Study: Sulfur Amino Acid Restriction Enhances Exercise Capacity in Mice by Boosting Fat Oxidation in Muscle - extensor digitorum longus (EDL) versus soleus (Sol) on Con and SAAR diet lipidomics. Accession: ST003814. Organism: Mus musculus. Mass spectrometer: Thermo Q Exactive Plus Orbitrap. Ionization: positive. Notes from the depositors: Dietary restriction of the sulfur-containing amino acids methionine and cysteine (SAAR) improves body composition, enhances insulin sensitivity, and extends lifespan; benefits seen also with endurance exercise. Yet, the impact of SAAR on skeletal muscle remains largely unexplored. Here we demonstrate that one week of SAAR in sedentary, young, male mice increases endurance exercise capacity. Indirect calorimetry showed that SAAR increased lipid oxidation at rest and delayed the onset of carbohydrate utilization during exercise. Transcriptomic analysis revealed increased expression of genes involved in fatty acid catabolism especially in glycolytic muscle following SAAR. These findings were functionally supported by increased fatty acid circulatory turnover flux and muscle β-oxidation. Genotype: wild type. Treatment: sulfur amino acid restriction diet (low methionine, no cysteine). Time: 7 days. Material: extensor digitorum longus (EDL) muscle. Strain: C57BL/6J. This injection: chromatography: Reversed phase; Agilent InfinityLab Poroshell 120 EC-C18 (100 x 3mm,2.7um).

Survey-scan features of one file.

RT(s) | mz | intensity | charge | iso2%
648 | 675.291 | 2.3e5 | - | -
649 | 561.418 | 1.0e6 | 1 | -
649 | 547.403 | 1.0e6 | 1 | -
649 | 684.563 | 9.7e5 | 1 | -
649 | 363.253 | 9.5e5 | 1 | 20
649 | 385.235 | 7.8e5 | 1 | -
649 | 591.429 | 3.5e5 | 1 | -
649 | 575.435 | 3.1e5 | 1 | -
649 | 349.271 | 3.1e5 | - | -
649 | 462.358 | 3.0e5 | - | -
649 | 378.344 | 2.8e5 | - | -
649 | 996.605 | 2.5e5 | 1 | -
649 | 395.315 | 2.4e5 | - | -
649 | 437.341 | 2.2e5 | - | -
649 | 433.292 | 2.0e5 | - | -
651 | 496.295 | 1.7e6 | 1 | -
651 | 570.382 | 6.0e5 | 1 | -
651 | 519.372 | 4.6e5 | 1 | -
651 | 255.211 | 4.5e5 | - | -
651 | 399.323 | 4.1e5 | - | -
651 | 376.329 | 3.6e5 | - | -
651 | 556.367 | 3.5e5 | - | -
651 | 714.280 | 3.2e5 | - | -
651 | 417.297 | 3.0e5 | - | -
651 | 658.293 | 2.9e5 | - | -
651 | 455.352 | 2.8e5 | - | -
651 | 407.294 | 2.7e5 | - | -
651 | 532.367 | 2.3e5 | - | -
651 | 563.398 | 2.3e5 | - | -
651 | 545.454 | 2.1e5 | - | -
651 | 479.349 | 2.0e5 | - | -
652 | 812.541 | 1.2e6 | 1 | -
652 | 423.323 | 9.8e5 | 1 | -
652 | 416.337 | 7.0e5 | - | -
652 | 360.323 | 6.6e5 | 1 | -
652 | 483.272 | 5.9e5 | - | -
652 | 421.292 | 5.7e5 | - | -
652 | 468.228 | 5.7e5 | 1 | -
652 | 363.325 | 5.7e5 | - | -
652 | 395.292 | 5.2e5 | - | -
652 | 339.326 | 5.0e5 | 1 | -
652 | 363.157 | 4.4e5 | - | -
652 | 301.211 | 4.3e5 | - | -
652 | 293.208 | 3.4e5 | - | -
652 | 321.240 | 3.3e5 | - | -
652 | 456.347 | 3.0e5 | - | -
652 | 471.214 | 2.8e5 | - | -
652 | 266.172 | 2.8e5 | - | -
652 | 705.638 | 2.5e5 | - | -
652 | 698.286 | 2.3e5 | - | -
652 | 582.473 | 2.3e5 | - | -
652 | 707.606 | 2.1e5 | - | -
652 | 721.586 | 1.9e5 | - | -
652 | 478.410 | 1.9e5 | - | -
653 | 860.541 | 1.6e6 | 1 | 13
653 | 792.576 | 1.4e6 | 1 | 14
653 | 377.341 | 1.0e6 | - | -
653 | 423.214 | 8.0e5 | 1 | -
653 | 674.288 | 7.7e5 | - | -
653 | 406.310 | 7.0e5 | 1 | -
653 | 613.366 | 6.4e5 | 1 | -
653 | 353.341 | 6.4e5 | 1 | -
653 | 717.614 | 6.2e5 | 1 | -
653 | 397.308 | 6.0e5 | 1 | -
653 | 311.234 | 5.1e5 | - | -
653 | 475.412 | 4.1e5 | - | -
653 | 405.334 | 4.0e5 | - | -
653 | 393.297 | 3.8e5 | - | -
653 | 365.266 | 3.6e5 | - | -
653 | 419.262 | 3.0e5 | - | -
653 | 794.156 | 2.8e5 | - | -
653 | 329.284 | 2.8e5 | - | -
653 | 980.610 | 2.5e5 | 1 | -
653 | 379.282 | 2.3e5 | - | -
653 | 524.468 | 2.3e5 | - | -
653 | 371.315 | 2.2e5 | - | -
653 | 360.293 | 2.2e5 | - | -
653 | 533.885 | 2.1e5 | - | -
655 | 375.325 | 1.4e6 | - | -
655 | 315.232 | 1.3e6 | 1 | -
655 | 443.221 | 8.1e5 | 1 | 27
655 | 816.576 | 3.4e5 | 1 | -
655 | 379.357 | 3.1e5 | - | -
655 | 512.301 | 3.1e5 | 1 | -
655 | 522.488 | 2.4e5 | - | -
655 | 844.547 | 2.3e5 | 1 | -
655 | 418.222 | 2.3e5 | - | -
655 | 339.268 | 2.2e5 | - | -
655 | 596.525 | 2.2e5 | - | -
656 | 964.615 | 1.8e6 | 1 | -
656 | 969.570 | 5.3e5 | 1 | -
656 | 273.257 | 4.0e5 | - | -
656 | 457.367 | 2.5e5 | - | -
656 | 592.567 | 2.3e5 | - | -
658 | 822.565 | 1.0e6 | 1 | 15
658 | 640.536 | 9.8e5 | 1 | -
658 | 423.419 | 8.6e5 | 1 | -
658 | 457.286 | 7.5e5 | 1 | -
658 | 375.181 | 7.1e5 | 1 | -
658 | 526.483 | 6.1e5 | 1 | -
658 | 402.321 | 2.8e5 | - | -
658 | 440.446 | 2.7e5 | - | -
658 | 544.392 | 2.7e5 | - | -
658 | 400.342 | 2.0e5 | - | -
658 | 608.561 | 1.9e5 | - | -
662 | 331.299 | 4.8e5 | - | -
662 | 580.434 | 2.4e5 | - | -
662 | 333.315 | 2.2e5 | - | -
662 | 596.562 | 2.0e5 | - | -
663 | 407.388 | 9.2e5 | 1 | -
663 | 820.549 | 8.1e5 | 1 | -
663 | 772.549 | 3.3e5 | 1 | -
663 | 424.415 | 2.6e5 | - | -
663 | 610.577 | 2.0e5 | 1 | -
665 | 312.326 | 4.8e5 | - | -
665 | 329.247 | 3.2e5 | - | -
666 | 814.559 | 1.0e6 | 1 | -
666 | 616.449 | 9.8e5 | 1 | -
666 | 810.492 | 4.8e5 | 1 | 27
666 | 630.465 | 3.4e5 | 1 | -
666 | 646.460 | 3.2e5 | 1 | -
666 | 452.446 | 2.8e5 | 1 | -
666 | 528.499 | 2.6e5 | - | -
666 | 551.326 | 2.5e5 | - | -
667 | 537.879 | 1.4e6 | 1 | -
667 | 597.937 | 1.0e6 | 1 | -
667 | 596.510 | 9.4e5 | 1 | -
667 | 602.434 | 7.6e5 | 1 | -
667 | 628.449 | 4.8e5 | 1 | -
667 | 430.353 | 3.1e5 | - | -
667 | 841.579 | 3.1e5 | - | -
667 | 421.440 | 2.9e5 | - | -
667 | 555.890 | 2.1e5 | - | -
667 | 595.941 | 2.1e5 | - | -
669 | 386.380 | 9.3e5 | 1 | -
669 | 474.430 | 3.3e5 | - | -
669 | 476.446 | 2.6e5 | - | -
669 | 385.383 | 2.5e5 | - | -
669 | 376.319 | 2.4e5 | - | -
669 | 535.884 | 2.3e5 | - | -
670 | 336.326 | 1.6e6 | 1 | -
670 | 319.299 | 5.2e5 | 1 | -
670 | 505.462 | 4.0e5 | 1 | -
670 | 358.308 | 3.2e5 | - | -
670 | 468.383 | 2.6e5 | - | -
670 | 391.357 | 2.2e5 | - | -
672 | 571.355 | 1.5e6 | 1 | 8
672 | 644.444 | 4.1e5 | - | -
672 | 341.284 | 2.7e5 | - | -
672 | 414.358 | 1.9e5 | - | -
673 | 796.513 | 5.8e5 | 1 | -
673 | 670.460 | 3.5e5 | 1 | -
673 | 437.446 | 3.3e5 | - | -
673 | 402.336 | 2.6e5 | - | -
673 | 522.525 | 2.1e5 | - | -
673 | 256.263 | 2.1e5 | - | -
674 | 435.420 | 1.7e6 | 1 | -
674 | 534.525 | 2.4e5 | 1 | -
674 | 508.509 | 2.4e5 | 1 | -
676 | 658.460 | 4.5e5 | 1 | -
676 | 426.430 | 1.9e5 | - | -
677 | 552.484 | 8.1e5 | 1 | -
677 | 776.232 | 5.8e5 | 1 | 51
677 | 409.404 | 4.1e5 | 1 | -
677 | 778.502 | 2.1e5 | 1 | -
677 | 796.548 | 2.0e5 | - | -
679 | 489.428 | 5.2e5 | 1 | -
679 | 566.551 | 3.4e5 | 1 | -
680 | 459.431 | 1.6e6 | 1 | -
680 | 536.540 | 1.1e6 | 1 | -
680 | 510.525 | 9.7e5 | 1 | -
680 | 459.417 | 8.4e5 | 1 | -
680 | 524.540 | 8.0e5 | 1 | -
680 | 482.493 | 6.6e5 | 1 | -
680 | 382.308 | 6.4e5 | - | -
680 | 461.446 | 5.5e5 | 1 | -
680 | 467.446 | 4.0e5 | 1 | -
680 | 405.384 | 3.7e5 | 1 | -
680 | 719.645 | 2.5e5 | 1 | -
680 | 484.472 | 2.1e5 | - | -
682 | 524.504 | 1.2e6 | 1 | -
682 | 594.582 | 9.5e5 | 1 | -
682 | 580.566 | 7.3e5 | 1 | -
682 | 343.299 | 4.6e5 | - | -
682 | 606.582 | 3.3e5 | 1 | -
682 | 836.543 | 3.2e5 | 1 | -
682 | 884.544 | 2.2e5 | 1 | -
683 | 298.310 | 1.1e6 | 1 | -
683 | 507.477 | 1.1e6 | 1 | -
683 | 608.598 | 3.8e5 | 1 | -
684 | 822.528 | 3.0e5 | 1 | -
684 | 453.466 | 2.3e5 | - | -
686 | 326.341 | 2.7e5 | - | -
686 | 372.326 | 2.2e5 | - | -
687 | 400.341 | 2.4e5 | - | -
687 | 980.610 | 2.0e5 | 1 | -
689 | 408.326 | 1.1e6 | 1 | -
689 | 450.357 | 9.0e5 | 1 | -
689 | 508.457 | 6.2e5 | 1 | 15
689 | 429.240 | 5.8e5 | 1 | -
